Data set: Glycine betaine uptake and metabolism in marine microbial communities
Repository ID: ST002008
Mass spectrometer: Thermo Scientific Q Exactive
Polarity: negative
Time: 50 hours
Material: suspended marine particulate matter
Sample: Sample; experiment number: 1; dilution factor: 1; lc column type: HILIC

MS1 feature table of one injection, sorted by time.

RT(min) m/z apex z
14.93 111.019 2.5e5 -
14.93 188.954 1.9e5 -
14.93 112.998 9.5e4 -
14.95 61.028 1.8e5 -
14.95 171.138 1.6e5 -
14.95 272.924 1.5e5 -
14.95 247.912 9.9e4 -
14.97 138.019 1.4e5 -
15.00 61.005 2.2e5 -
15.00 61.010 1.8e5 -
15.06 60.870 7.1e5 -
15.06 222.915 1.9e5 -
15.06 227.949 1.8e5 -
15.08 65.997 3.5e5 -
15.09 171.067 6.6e5 -
15.09 118.040 6.6e5 -
15.09 105.045 6.2e5 -
15.09 121.051 6.1e5 -
15.09 157.051 5.3e5 -
15.09 147.067 3.5e5 -
15.09 216.089 2.5e5 -
15.09 119.024 2.0e5 -
15.09 200.094 1.6e5 -
15.09 156.056 1.6e5 -
15.09 213.089 1.6e5 -
15.09 183.067 1.5e5 -
15.09 119.060 1.2e5 -
15.09 204.089 1.2e5 -
15.11 130.040 6.0e5 -
15.11 161.083 1.7e5 -
15.11 160.051 1.7e5 -
15.11 94.029 1.2e5 -
15.11 201.078 1.1e5 -
15.11 142.040 1.1e5 -
15.12 82.029 5.3e5 -
15.12 107.024 5.1e5 -
15.12 177.078 3.0e5 -
15.12 158.046 1.8e5 -
15.12 133.059 1.8e5 -
15.12 72.008 1.5e5 -
15.12 304.921 1.5e5 -
15.12 110.043 1.3e5 -
15.14 90.009 4.5e5 -
15.14 111.055 3.9e5 -
15.14 172.062 2.6e5 -
15.14 133.040 1.8e5 -
15.14 174.067 1.2e5 -
15.14 230.105 1.1e5 -
15.14 200.057 9.7e4 -
15.14 338.897 8.7e4 -
15.14 132.019 8.3e4 -
15.15 61.036 2.7e5 -
15.17 134.035 7.1e5 -
15.17 66.009 6.5e5 -
15.17 82.040 6.4e5 -
15.17 159.067 5.8e5 -
15.17 124.051 5.3e5 -
15.17 175.062 5.2e5 -
15.17 123.055 5.1e5 -
15.17 110.035 4.8e5 -
15.17 108.019 3.8e5 -
15.17 121.040 3.5e5 -
15.17 125.035 3.4e5 -
15.17 149.046 3.2e5 -
15.17 190.073 3.0e5 -
15.17 97.040 2.9e5 -
15.17 137.035 2.7e5 -
15.17 173.046 2.7e5 -
15.17 166.062 2.6e5 -
15.17 161.046 2.4e5 -
15.17 152.046 2.4e5 -
15.17 111.019 2.3e5 -
15.17 67.029 2.2e5 -
15.17 227.944 2.2e5 -
15.17 113.034 2.0e5 -
15.17 184.062 2.0e5 -
15.17 134.071 1.9e5 -
15.17 96.056 1.9e5 -
15.17 120.019 1.8e5 -
15.17 108.056 1.7e5 -
15.17 210.078 1.7e5 -
15.17 225.089 1.3e5 -
15.17 174.078 1.2e5 -
15.17 157.012 1.2e5 -
15.19 120.056 6.7e5 -
15.20 193.073 1.5e5 -
15.20 185.083 1.4e5 -
15.22 122.967 1.3e5 -
15.23 186.078 4.6e5 -
15.23 202.073 3.6e5 -
15.23 164.046 2.4e5 -
15.23 116.024 2.2e5 -
15.23 135.055 1.9e5 -
15.23 205.159 1.8e5 -
15.23 188.057 1.4e5 -
15.23 101.034 9.4e4 -
15.23 103.003 8.4e4 -
15.25 129.091 1.2e5 -
15.25 171.138 1.1e5 -
15.28 190.974 1.1e5 -
15.30 248.922 1.1e5 -
15.31 60.870 6.7e5 -
15.36 68.013 6.1e5 -
15.36 134.071 1.4e5 -
15.38 136.051 6.2e5 -
15.38 95.024 4.5e5 -
15.38 150.066 4.0e5 -
15.38 107.024 3.4e5 -
15.38 138.066 2.7e5 -
15.38 189.078 2.5e5 -
15.38 164.046 1.3e5 -
15.38 100.039 1.3e5 -
15.38 100.003 1.0e5 -
15.41 339.904 1.8e5 -
15.44 98.966 9.3e4 -
15.47 105.935 1.6e5 -
15.49 60.967 4.8e5 -
15.49 61.017 2.4e5 -
15.49 94.992 1.3e5 -
15.49 203.929 1.0e5 -
15.50 61.027 3.0e5 -
15.52 61.027 2.4e5 -
15.52 111.019 2.4e5 -
15.52 138.019 1.6e5 -
15.52 198.956 1.0e5 -
15.53 63.999 1.8e5 -
15.53 100.039 1.6e5 -
15.55 76.003 2.1e5 -
15.55 101.034 9.7e4 -
15.57 256.911 2.0e5 -
15.57 117.928 1.2e5 -
15.57 133.984 1.1e5 -
15.58 96.008 1.8e5 -
15.62 164.046 1.4e5 -
15.62 256.947 1.4e5 -
15.63 114.935 1.6e5 -
15.63 122.966 9.9e4 -
15.65 107.043 4.5e5 -
15.65 93.008 3.6e5 -
15.65 160.051 3.2e5 -
15.65 144.056 3.1e5 -
15.65 119.024 2.7e5 -
15.65 133.040 2.5e5 -
15.65 173.046 2.4e5 -
15.65 146.035 2.3e5 -
15.65 152.046 2.2e5 -
15.65 135.055 2.1e5 -
15.65 201.078 1.7e5 -
15.65 139.050 1.4e5 -
15.65 123.019 1.4e5 -
15.65 191.093 1.2e5 -
15.65 133.059 1.2e5 -
15.65 98.966 1.0e5 -
15.69 172.062 2.6e5 -
15.69 116.024 2.5e5 -
15.69 187.062 2.5e5 -
15.69 137.035 2.3e5 -
15.69 216.089 2.0e5 -
15.69 161.083 2.0e5 -
15.69 146.072 1.9e5 -
15.69 210.078 1.8e5 -
15.69 206.952 1.6e5 -
15.69 165.077 1.3e5 -
15.69 213.089 1.2e5 -
15.69 193.072 1.2e5 -
15.69 200.094 1.1e5 -
15.71 68.013 7.6e5 -
15.71 163.062 7.5e5 -
15.71 92.024 7.4e5 -
15.71 148.051 7.4e5 -
15.71 134.035 7.1e5 -
15.71 122.035 6.6e5 -
15.71 121.051 6.6e5 -
15.71 118.040 6.2e5 -
15.71 120.056 6.1e5 -
15.71 171.067 5.9e5 -
15.71 157.051 5.7e5 -
15.71 150.066 4.9e5 -
15.71 159.067 4.9e5 -
15.71 82.029 4.8e5 -
15.71 133.051 4.7e5 -
15.71 186.078 4.3e5 -
15.71 95.024 4.3e5 -
15.71 175.062 4.0e5 -
15.71 162.067 3.7e5 -
15.71 189.078 3.4e5 -
15.71 121.040 3.0e5 -
15.71 97.040 2.8e5 -
15.71 198.078 2.6e5 -
15.71 184.062 2.1e5 -
15.71 185.083 1.9e5 -
15.71 80.011 1.7e5 -
15.71 108.056 1.6e5 -
15.71 158.046 1.5e5 -
15.73 149.046 2.5e5 -
15.73 115.039 1.7e5 -
15.77 138.019 1.6e5 -
15.79 96.969 3.3e5 -
15.79 198.956 1.3e5 -
15.79 304.921 1.3e5 -
15.80 162.959 1.6e5 -
15.82 190.974 1.6e5 -
15.82 123.901 1.5e5 -
15.84 165.019 3.5e5 -
15.85 60.870 5.5e5 -
15.87 203.929 1.7e5 -
15.87 107.037 1.4e5 -
15.88 136.051 7.8e5 -
15.88 68.013 7.4e5 -
15.88 92.024 7.0e5 -
15.88 60.979 3.0e5 -
15.88 61.005 3.0e5 -
15.88 61.004 2.5e5 -
15.88 98.966 2.0e5 -
15.88 249.970 1.5e5 -
15.88 346.877 1.2e5 -
15.88 286.889 1.1e5 -
15.90 82.029 7.6e5 -
15.90 123.055 5.7e5 -
15.90 138.066 4.0e5 -
15.90 149.046 3.1e5 -
15.90 134.071 2.1e5 -
15.90 152.046 2.1e5 -
15.90 166.062 1.6e5 -
15.90 96.008 1.4e5 -
15.90 94.029 1.1e5 -
15.90 191.093 9.2e4 -
15.91 98.024 4.5e5 -
15.91 108.019 2.8e5 -
15.91 97.040 2.7e5 -
15.91 114.019 1.8e5 -
15.93 161.046 3.4e5 -
15.93 137.035 2.1e5 -
15.93 135.055 2.0e5 -
15.93 184.062 1.7e5 -
15.93 123.019 1.3e5 -
15.95 102.055 1.2e5 -
15.96 131.035 7.6e5 -
15.96 130.040 7.2e5 -
15.96 187.062 2.5e5 -
15.96 89.013 2.0e5 -
15.96 164.046 1.5e5 -
15.96 88.003 1.5e5 -
15.96 161.083 1.1e5 -
15.96 166.054 1.0e5 -
15.98 138.019 1.4e5 -
15.98 103.998 9.4e4 -
15.99 61.998 2.3e5 -
16.01 60.870 6.1e5 -
16.01 114.935 1.7e5 -
16.01 134.981 1.1e5 -
16.02 101.034 1.2e5 -
16.04 339.905 1.5e5 -
16.06 129.091 1.3e5 -
16.06 228.932 9.9e4 -
16.07 108.019 4.8e5 -
16.07 152.046 2.7e5 -
16.07 222.915 1.9e5 -
16.07 253.903 1.6e5 -
16.07 265.910 1.5e5 -
16.09 280.906 2.3e5 -
16.09 191.094 1.3e5 -
16.09 133.984 1.3e5 -
16.10 101.023 1.6e5 -
16.10 61.010 1.6e5 -
16.10 190.974 1.6e5 -
16.12 214.934 1.1e5 -
16.14 105.045 7.8e5 -
16.14 92.024 7.3e5 -
16.14 133.051 7.3e5 -
16.14 159.067 6.6e5 -
16.14 150.066 6.2e5 -
16.14 175.062 6.1e5 -
16.14 186.078 5.9e5 -
16.14 177.078 5.6e5 -
16.14 189.078 5.1e5 -
16.14 147.067 4.6e5 -
16.14 124.051 4.6e5 -
16.14 123.055 4.1e5 -
16.14 172.062 4.1e5 -
16.14 162.067 4.1e5 -
16.14 144.056 4.0e5 -
16.14 198.078 3.9e5 -
16.14 110.035 3.9e5 -
16.14 149.046 3.6e5 -
16.14 138.066 3.3e5 -
16.14 173.083 3.1e5 -
16.14 146.071 3.1e5 -
16.14 190.073 2.8e5 -
16.14 125.035 2.8e5 -
16.14 119.024 2.8e5 -
16.14 173.046 2.5e5 -
16.14 161.083 1.9e5 -
16.14 135.055 1.7e5 -
16.14 67.029 1.7e5 -
16.14 164.082 1.7e5 -
16.14 96.056 1.5e5 -
16.14 127.050 1.4e5 -
16.14 98.966 1.1e5 -
16.15 68.013 7.1e5 -
16.15 82.029 4.7e5 -
16.15 95.024 4.1e5 -
16.15 96.008 1.6e5 -
16.17 61.036 3.4e5 -
16.17 157.012 1.3e5 -
16.18 123.901 1.6e5 -
16.18 147.019 8.4e4 -
16.20 60.870 6.8e5 -
16.20 88.003 1.1e5 -
16.21 61.005 3.0e5 -
16.23 163.062 7.3e5 -
16.23 131.035 6.9e5 -
16.23 130.040 6.7e5 -
16.23 133.051 5.6e5 -
16.23 157.051 5.5e5 -
16.23 186.078 4.8e5 -
16.23 175.062 4.4e5 -
16.23 159.067 4.3e5 -
16.23 216.089 2.9e5 -
16.23 187.062 2.8e5 -
16.23 146.072 2.0e5 -
16.23 183.067 1.5e5 -
16.23 94.992 1.5e5 -
16.25 122.035 5.5e5 -
16.25 121.040 3.6e5 -
16.25 177.078 3.1e5 -
16.25 161.046 2.6e5 -
16.25 200.094 1.8e5 -
16.25 150.030 1.7e5 -
16.25 147.030 1.2e5 -
16.26 60.979 2.6e5 -
16.28 248.923 2.0e5 -
16.28 205.159 1.9e5 -
16.29 60.967 7.3e5 -
16.29 112.998 1.5e5 -
16.29 100.003 1.3e5 -
16.32 116.024 2.9e5 -
16.32 190.073 2.0e5 -
16.32 214.080 1.8e5 -
16.32 166.062 1.7e5 -
16.34 162.959 1.4e5 -
16.37 148.051 6.9e5 -
16.37 65.997 4.0e5 -
16.37 113.035 1.7e5 -
16.37 249.970 1.4e5 -
16.37 338.896 9.8e4 -
16.39 133.984 9.3e4 -
16.40 61.005 2.5e5 -
16.40 165.019 1.5e5 -
16.47 244.903 1.2e5 -
16.47 134.981 1.2e5 -
16.48 190.974 1.4e5 -
16.48 138.019 1.3e5 -
16.50 60.977 2.4e5 -
16.51 206.952 1.6e5 -
16.53 228.932 1.2e5 -
16.53 232.924 1.1e5 -
16.54 122.035 7.4e5 -
16.54 134.035 6.9e5 -
16.54 156.942 3.2e5 -
16.54 256.947 1.1e5 -
16.56 272.924 1.5e5 -
16.58 60.957 3.3e5 -
16.58 61.998 2.0e5 -
16.58 339.904 1.4e5 -
16.58 257.412 8.5e4 -
16.59 227.941 2.0e5 -
16.59 265.910 1.6e5 -
16.61 136.051 7.7e5 -
16.61 81.045 5.7e5 -
16.61 161.046 2.3e5 -
16.61 166.062 1.3e5 -
16.62 60.967 7.2e5 -
16.62 61.017 7.1e5 -
16.62 245.914 1.1e5 -
16.64 185.083 1.1e5 -
16.65 60.870 6.5e5 -
16.65 210.059 2.0e5 -
16.67 222.915 1.6e5 -
16.67 198.956 1.3e5 -
16.67 164.046 1.2e5 -
16.69 92.024 7.5e5 -
16.69 163.062 7.5e5 -
16.69 82.029 6.8e5 -
16.69 121.051 6.2e5 -
16.69 118.040 6.1e5 -
16.69 130.040 6.1e5 -
16.69 134.035 5.9e5 -
16.69 150.066 5.3e5 -
16.69 157.051 4.6e5 -
16.69 159.067 4.5e5 -
16.69 186.078 3.3e5 -
16.69 147.067 3.3e5 -
16.69 162.066 2.9e5 -
16.69 125.035 2.8e5 -
16.69 160.051 2.8e5 -
16.69 202.073 2.6e5 -
16.69 165.077 1.3e5 -
16.69 96.056 1.3e5 -
16.69 150.030 1.0e5 -
